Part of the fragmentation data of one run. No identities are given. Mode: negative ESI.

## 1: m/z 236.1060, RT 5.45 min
236.0975/100

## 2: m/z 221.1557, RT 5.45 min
221.1540/100

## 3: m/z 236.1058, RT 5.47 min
218.0937/100

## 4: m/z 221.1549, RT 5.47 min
205.1274/30 221.1556/100

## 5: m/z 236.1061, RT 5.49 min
177.0932/100

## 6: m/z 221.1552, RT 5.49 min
221.1549/100

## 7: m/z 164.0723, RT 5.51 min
121.0541/96 164.0736/100

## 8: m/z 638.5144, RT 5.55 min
182.8255/87 358.7557/100 398.7545/73 422.6680/63 440.6774/63

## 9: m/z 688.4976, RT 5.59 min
126.9048/100 344.7641/10 360.7552/43 362.7542/30 364.7469/11 440.6831/10 442.6742/26 444.6729/23

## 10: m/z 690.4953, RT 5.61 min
126.9056/100 280.8332/6 360.7534/30 362.7508/23 442.6774/11 611.6830/6

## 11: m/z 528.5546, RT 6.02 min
126.9045/100 286.7944/37

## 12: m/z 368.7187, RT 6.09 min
126.9068/100

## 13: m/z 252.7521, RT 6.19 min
206.1567/100

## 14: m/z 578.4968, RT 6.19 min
126.9060/2 240.8322/3 240.8379/2 242.8296/9 252.7516/49 254.7503/100 320.7425/5 322.7394/9 323.7424/2

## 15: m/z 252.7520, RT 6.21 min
206.1528/100

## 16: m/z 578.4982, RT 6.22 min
126.9060/3 242.8295/9 252.7522/56 253.7458/3 253.7548/3 254.7495/100 320.7385/4 322.7434/3 444.7894/3

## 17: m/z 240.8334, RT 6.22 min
134.9126/100

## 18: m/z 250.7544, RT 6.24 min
188.9386/100

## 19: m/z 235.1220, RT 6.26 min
177.0919/100 207.1398/83

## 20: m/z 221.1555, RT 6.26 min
138.9104/66 221.1568/100

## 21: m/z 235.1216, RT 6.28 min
177.0935/100 235.1256/47

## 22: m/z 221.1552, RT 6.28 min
221.1545/100

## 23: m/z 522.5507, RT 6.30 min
362.7173/100

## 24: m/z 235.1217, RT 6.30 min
177.0953/100

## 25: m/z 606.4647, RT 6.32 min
126.9032/43 248.7605/25 250.7516/71 252.7498/100 272.7970/30 274.7915/40 276.7928/25

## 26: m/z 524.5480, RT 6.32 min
126.9056/49 238.7556/49 240.7497/100 304.7337/56 364.7110/52

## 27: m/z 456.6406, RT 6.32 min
126.9055/33 250.7535/75 252.7513/100 350.8693/26

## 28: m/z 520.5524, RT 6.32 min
126.9048/100 274.7527/47 400.8686/49

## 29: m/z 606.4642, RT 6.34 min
126.9053/38 217.8418/10 238.7568/12 248.7562/19 250.7529/90 252.7519/100 254.7510/16 272.7978/11 274.7941/36 276.7900/47

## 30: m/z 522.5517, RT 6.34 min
236.7532/92 238.7555/100 283.7999/61

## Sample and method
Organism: Asparagopsis taxiformis
Acquired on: Bruker timsTOF
Time: Summer
Material: gametophyte thalli
Extract: crude extract
Sampling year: 2023
Sample: site: Bat galim; sample source: sample
Study: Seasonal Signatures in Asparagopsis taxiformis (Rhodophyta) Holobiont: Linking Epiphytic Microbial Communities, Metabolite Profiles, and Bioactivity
